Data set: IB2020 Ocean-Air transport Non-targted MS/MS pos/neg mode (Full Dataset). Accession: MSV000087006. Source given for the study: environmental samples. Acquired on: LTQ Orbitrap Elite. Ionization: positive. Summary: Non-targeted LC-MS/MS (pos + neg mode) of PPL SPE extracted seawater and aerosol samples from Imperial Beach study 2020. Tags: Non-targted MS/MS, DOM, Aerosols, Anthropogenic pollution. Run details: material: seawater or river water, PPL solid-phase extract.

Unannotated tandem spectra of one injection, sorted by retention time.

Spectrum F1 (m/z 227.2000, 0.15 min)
227.199 | 999
209.163 | 93
185.098 | 27
71.934 | 19
154.907 | 19
152.018 | 18
217.041 | 17
220.814 | 17
198.960 | 17
132.912 | 16
136.923 | 16
64.945 | 15

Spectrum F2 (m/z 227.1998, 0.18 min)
227.199 | 999
209.163 | 95
185.094 | 21
96.080 | 20
199.111 | 19
86.874 | 18
201.890 | 18
103.095 | 18
202.902 | 17
65.081 | 16
204.816 | 16

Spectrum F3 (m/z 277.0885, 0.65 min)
277.088 | 999
176.090 | 15
259.109 | 14
190.106 | 9
259.132 | 7
206.101 | 6
217.120 | 6

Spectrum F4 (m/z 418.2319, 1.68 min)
418.232 | 999
400.100 | 45
400.145 | 36
98.071 | 20
383.094 | 15
319.080 | 14
133.855 | 14
390.116 | 13
208.096 | 12
50.003 | 12
383.734 | 12
70.006 | 12
142.942 | 11
356.116 | 11
160.152 | 11

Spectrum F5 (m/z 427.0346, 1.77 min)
427.033 | 999
269.112 | 657
271.127 | 249
299.122 | 107
300.129 | 51
285.106 | 50
244.081 | 43
213.086 | 35
241.115 | 31
409.116 | 28
257.077 | 26
363.118 | 24
283.128 | 23
253.119 | 22
409.231 | 20
212.056 | 20

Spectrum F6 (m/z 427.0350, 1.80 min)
427.034 | 999
269.112 | 731
271.127 | 243
299.122 | 115
300.130 | 72
285.106 | 57
391.111 | 48
212.056 | 41
244.082 | 38
409.116 | 38
241.119 | 36
332.120 | 34
257.078 | 32
283.129 | 30
239.104 | 25
253.120 | 24
237.087 | 23

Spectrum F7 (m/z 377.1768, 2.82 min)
377.176 | 999

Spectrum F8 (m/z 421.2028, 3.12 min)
421.202 | 999

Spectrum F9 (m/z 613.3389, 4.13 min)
613.337 | 999

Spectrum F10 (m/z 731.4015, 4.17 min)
731.398 | 999

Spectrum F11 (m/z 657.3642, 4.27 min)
657.363 | 999

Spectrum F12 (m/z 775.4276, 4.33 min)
775.424 | 999
184.072 | 10
393.204 | 9
437.234 | 5
349.179 | 5

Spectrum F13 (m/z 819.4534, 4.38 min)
819.451 | 999
819.643 | 29

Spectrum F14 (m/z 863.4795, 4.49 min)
863.477 | 999
863.618 | 37
863.685 | 33

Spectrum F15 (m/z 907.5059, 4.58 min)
907.503 | 999
907.657 | 43
907.725 | 40

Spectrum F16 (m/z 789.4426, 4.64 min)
789.440 | 999
789.564 | 37
789.620 | 33

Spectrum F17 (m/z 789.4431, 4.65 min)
789.440 | 999

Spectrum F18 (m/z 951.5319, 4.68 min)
951.528 | 999
951.691 | 36
951.769 | 35

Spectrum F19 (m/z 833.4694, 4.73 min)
833.467 | 999

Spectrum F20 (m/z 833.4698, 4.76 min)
833.466 | 999
184.073 | 8
393.208 | 6
149.856 | 6
149.987 | 6
481.256 | 6

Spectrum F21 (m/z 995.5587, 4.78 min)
995.554 | 999
361.416 | 6

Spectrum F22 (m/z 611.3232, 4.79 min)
611.320 | 999
470.262 | 54
486.256 | 43
345.180 | 30
184.072 | 19
487.257 | 12
471.262 | 12
507.271 | 10
89.059 | 7
133.084 | 6
349.182 | 6

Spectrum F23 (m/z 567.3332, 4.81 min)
567.332 | 999

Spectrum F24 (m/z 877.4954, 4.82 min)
877.493 | 999
877.705 | 41
877.638 | 40

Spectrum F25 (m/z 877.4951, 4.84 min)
877.492 | 999
877.637 | 39
877.704 | 38

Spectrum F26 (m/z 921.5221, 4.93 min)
921.518 | 999
184.071 | 11
525.280 | 11
481.915 | 11
84.117 | 10
675.731 | 10
795.074 | 9

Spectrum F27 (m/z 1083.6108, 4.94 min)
1083.605 | 999
186.125 | 22
500.305 | 20
221.905 | 19
982.252 | 19
97.074 | 19
153.189 | 19
316.146 | 19
499.307 | 18
739.133 | 18
145.961 | 18
128.014 | 18
157.095 | 18
166.829 | 18
96.931 | 17
564.665 | 17
93.935 | 17
82.947 | 17
82.922 | 16
57.966 | 16
50.066 | 15

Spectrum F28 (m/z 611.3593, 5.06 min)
611.357 | 999
469.248 | 24
184.072 | 11
344.169 | 9
594.334 | 9
471.254 | 8
468.245 | 8
345.174 | 6

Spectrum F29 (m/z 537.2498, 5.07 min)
537.243 | 999
89.059 | 7
151.051 | 7
107.025 | 6
133.085 | 6

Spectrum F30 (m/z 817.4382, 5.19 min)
817.437 | 999
437.233 | 12
393.207 | 10
481.260 | 10
184.073 | 9

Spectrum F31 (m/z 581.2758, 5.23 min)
581.271 | 999
184.072 | 55
89.059 | 33
133.085 | 28
107.025 | 19
151.051 | 16

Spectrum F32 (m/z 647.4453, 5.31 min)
647.437 | 999
410.275 | 485
352.233 | 358
395.251 | 257
513.349 | 234
263.174 | 226
468.318 | 182
571.389 | 147
321.212 | 143
413.299 | 123
337.210 | 118
455.304 | 87
453.292 | 77
379.257 | 74
350.179 | 50

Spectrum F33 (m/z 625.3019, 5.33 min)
625.295 | 999
184.072 | 9
89.059 | 8
484.281 | 7
107.025 | 7
133.085 | 6

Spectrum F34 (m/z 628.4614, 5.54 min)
436.324 | 999
628.459 | 725
494.366 | 622
378.283 | 591
320.241 | 265
437.327 | 229
302.231 | 207
244.189 | 185
495.369 | 161
379.286 | 114
552.407 | 106
186.148 | 80
360.272 | 72
128.106 | 52
184.072 | 49
262.199 | 48
321.245 | 39
303.234 | 34
553.410 | 32

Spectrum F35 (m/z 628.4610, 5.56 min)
436.324 | 999
628.459 | 791
378.282 | 630
494.365 | 560
320.241 | 330
437.327 | 222
302.230 | 217
244.189 | 179
495.369 | 143
552.407 | 142
379.286 | 104
360.272 | 96
186.148 | 86
262.199 | 69
128.106 | 47
184.072 | 47
321.243 | 47
553.411 | 41
303.233 | 35

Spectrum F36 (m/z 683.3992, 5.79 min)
558.314 | 999
559.317 | 435
433.230 | 336
434.232 | 84

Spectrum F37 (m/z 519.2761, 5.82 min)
519.274 | 999
57.920 | 38

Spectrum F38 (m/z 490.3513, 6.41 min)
490.357 | 999
430.329 | 177
472.343 | 64
131.915 | 36
243.266 | 33
328.246 | 33
143.986 | 32
373.950 | 32
210.877 | 32
447.293 | 31
273.219 | 31
216.090 | 30
89.089 | 30
147.059 | 28
96.032 | 28
84.993 | 28
60.916 | 26
56.056 | 26

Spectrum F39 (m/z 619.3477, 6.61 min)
371.194 | 999
494.261 | 114
495.266 | 57

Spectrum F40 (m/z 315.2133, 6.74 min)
315.213 | 999
99.043 | 45
298.273 | 12
257.174 | 9
100.075 | 8
